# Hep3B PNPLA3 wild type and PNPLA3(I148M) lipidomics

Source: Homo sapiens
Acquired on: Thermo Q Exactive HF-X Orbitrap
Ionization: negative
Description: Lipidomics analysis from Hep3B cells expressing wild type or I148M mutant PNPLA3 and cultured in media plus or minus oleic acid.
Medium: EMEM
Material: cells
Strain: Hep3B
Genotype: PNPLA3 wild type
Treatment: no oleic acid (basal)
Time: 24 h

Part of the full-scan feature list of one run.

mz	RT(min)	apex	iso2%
707.4873	10.58	1.2e5	-
1503.1103	10.58	9.5e4	-
1529.1227	10.58	8.1e4	-
877.5246	10.60	3.4e5	-
687.5113	10.60	1.4e5	-
748.9331	10.61	1.3e5	-
688.4955	10.61	1.1e5	-
747.9441	10.63	3.6e5	-
1487.0788	10.63	1.4e5	-
862.5481	10.63	1.0e5	-
747.9584	10.64	2.7e5	-
214.3736	10.64	2.5e5	-
1518.1205	10.64	2.5e5	-
737.5371	10.64	2.4e5	-
1511.0866	10.64	1.4e5	-
741.6505	10.66	2.5e5	-
1504.1114	10.66	9.6e4	-
878.5278	10.67	2.1e5	-
535.4928	10.67	1.2e5	-
747.4429	10.67	1.2e5	-
831.5290	10.67	1.2e5	-
764.5567	10.67	9.7e4	-
945.5117	10.69	1.6e5	-
214.1345	10.69	1.5e5	-
534.4891	10.70	2.1e5	-
820.5705	10.70	1.2e5	-
570.4652	10.70	1.2e5	-
236.1050	10.70	7.3e4	-
1553.1270	10.72	3.5e5	56
297.0470	10.73	1.5e5	-
225.0249	10.73	1.2e5	-
980.5190	10.73	1.1e5	-
1621.1122	10.73	8.3e4	-
210.8836	10.73	6.1e4	-
481.3325	10.75	2.5e5	-
1093.2418	10.75	1.7e5	95
986.5365	10.75	1.0e5	-
209.0666	10.75	6.6e4	-
1032.2479	10.75	5.2e4	-
815.6051	10.76	2.8e5	-
769.5712	10.76	2.2e5	-
1656.1232	10.76	1.6e5	83
844.5971	10.76	1.1e5	-
212.6452	10.76	7.4e4	-
473.2825	10.77	3.4e5	-
815.6515	10.77	2.7e5	-
1453.0958	10.77	2.7e5	-
823.5482	10.77	2.1e5	-
849.5653	10.77	1.8e5	-
886.5047	10.77	1.2e5	-
771.5183	10.79	2.6e5	-
792.5465	10.79	6.1e4	-
1556.0888	10.81	3.9e5	53
795.5192	10.81	2.6e5	-
686.4776	10.81	2.2e5	-
806.5367	10.81	1.7e5	-
880.4880	10.81	1.5e5	-
761.6038	10.81	9.8e4	-
732.4976	10.82	3.2e5	-
531.3501	10.82	2.8e5	-
659.4662	10.82	2.7e5	-
473.3441	10.82	2.3e5	-
479.3517	10.82	2.2e5	-
722.6171	10.82	2.2e5	-
743.5951	10.82	1.7e5	-
467.4467	10.82	1.7e5	-
1488.1691	10.82	1.6e5	-
1455.1022	10.82	1.5e5	-
433.3298	10.82	1.2e5	-
821.5316	10.82	1.2e5	-
481.4626	10.82	1.0e5	-
315.2540	10.82	1.0e5	-
297.1622	10.82	1.0e5	-
730.5809	10.82	7.5e4	-
204.0409	10.82	7.1e4	-
562.2291	10.83	3.8e5	-
557.2284	10.83	3.4e5	72
475.3601	10.83	3.2e5	-
781.6321	10.83	2.8e5	-
797.5313	10.83	2.8e5	-
724.4938	10.83	2.5e5	-
511.3262	10.83	2.2e5	-
439.4156	10.83	2.2e5	-
325.1841	10.83	2.1e5	-
483.4420	10.83	2.0e5	-
1031.2494	10.83	1.9e5	-
453.4314	10.83	1.8e5	-
397.3686	10.83	1.7e5	-
224.0273	10.83	1.5e5	-
914.5765	10.83	1.5e5	-
831.6485	10.83	1.4e5	-
411.3841	10.83	1.2e5	-
501.2680	10.83	1.2e5	-
206.9722	10.83	1.1e5	-
495.4784	10.83	1.1e5	-
474.3639	10.83	1.1e5	-
313.2385	10.83	9.9e4	-
411.3479	10.83	8.7e4	-
455.4105	10.85	2.3e5	-
485.2726	10.85	2.2e5	-
822.5310	10.85	2.1e5	-
504.3547	10.85	1.1e5	-
339.1997	10.85	1.1e5	-
1462.0724	10.87	3.8e5	-
734.5368	10.87	2.9e5	-
1447.1240	10.87	2.5e5	-
830.5996	10.87	2.2e5	-
750.1491	10.87	1.7e5	-
425.4001	10.87	1.5e5	-
902.5912	10.87	1.5e5	-
264.9342	10.87	1.4e5	-
1568.0668	10.88	2.0e5	-
1582.1048	10.88	1.8e5	-
816.6555	10.88	1.6e5	-
750.8966	10.88	1.2e5	-
736.5846	10.88	8.6e4	-
799.6103	10.89	3.5e5	-
750.4497	10.89	2.5e5	-
898.4824	10.89	2.3e5	-
756.4087	10.92	2.3e5	-
892.4661	10.92	2.1e5	-
832.5035	10.94	1.6e5	-
1552.0361	10.95	2.6e5	-
841.5753	10.95	1.5e5	-
1562.0378	10.95	1.2e5	-
912.5216	10.97	1.8e5	-
783.9043	10.98	3.2e5	-
771.2700	10.98	3.0e5	-
777.6817	10.98	2.0e5	-
789.4950	11.00	2.9e5	-
1576.0779	11.00	2.5e5	-
879.5876	11.00	2.0e5	-
906.5031	11.01	3.9e5	-
890.5261	11.02	1.9e5	-
214.3730	11.04	3.2e5	-
776.6774	11.04	3.1e5	-
720.4980	11.04	3.0e5	-
1546.0840	11.05	2.7e5	-
1642.0993	11.05	2.5e5	-
1570.0853	11.07	2.5e5	-
249.9779	11.07	1.3e5	-
222.8779	11.07	1.2e5	-
840.5741	11.08	2.7e5	-
722.5359	11.08	2.0e5	-
928.6058	11.10	2.2e5	-
206.8913	11.10	1.2e5	-
206.6401	11.11	2.2e5	-
795.9772	11.11	1.8e5	-
782.9281	11.11	1.7e5	-
1626.0919	11.11	1.6e5	-
833.5254	11.13	2.8e5	-
819.6825	11.13	2.6e5	-
956.5205	11.13	1.9e5	-
907.5091	11.13	1.6e5	-
827.9975	11.14	1.6e5	-
822.5271	11.14	1.1e5	-
768.5465	11.16	2.9e5	-
826.1111	11.16	2.5e5	-
785.5186	11.16	2.2e5	-
776.7009	11.16	1.5e5	-
1577.0713	11.18	1.1e5	-
1635.1419	11.20	2.2e5	-
1447.0555	11.22	2.7e5	-
853.6279	11.22	1.6e5	-
439.4160	11.22	1.2e5	-
873.5496	11.23	3.6e5	-
792.5546	11.23	3.5e5	-
920.5644	11.23	2.6e5	-
689.5602	11.23	2.5e5	-
1566.0732	11.24	3.8e5	50
1593.0927	11.24	2.6e5	-
248.9602	11.24	2.2e5	-
734.4974	11.24	1.8e5	-
1446.0538	11.26	3.3e5	-
1428.0054	11.26	1.6e5	-
856.5120	11.29	3.6e5	-
783.4985	11.29	2.0e5	-
868.4652	11.30	3.5e5	-
739.8854	11.30	3.2e5	-
738.1204	11.30	3.0e5	-
733.6861	11.30	2.3e5	-
473.2822	11.30	2.0e5	-
1501.0154	11.32	2.8e5	-
745.4069	11.32	2.5e5	-
1592.0862	11.32	2.0e5	-
303.2332	11.33	1.9e5	-
453.4310	11.33	1.6e5	-
311.1686	11.35	2.2e5	-
899.5650	11.36	3.7e5	-
802.1345	11.36	2.1e5	-
325.1842	11.36	1.8e5	-
821.5337	11.37	3.3e5	-
1526.0364	11.37	1.9e5	-
302.8285	11.39	2.5e5	-
809.2274	11.39	1.9e5	-
200.6403	11.39	1.6e5	-
200.6448	11.39	1.5e5	-
221.3872	11.40	3.7e5	-
1617.0937	11.40	3.6e5	-
221.3936	11.40	3.0e5	-
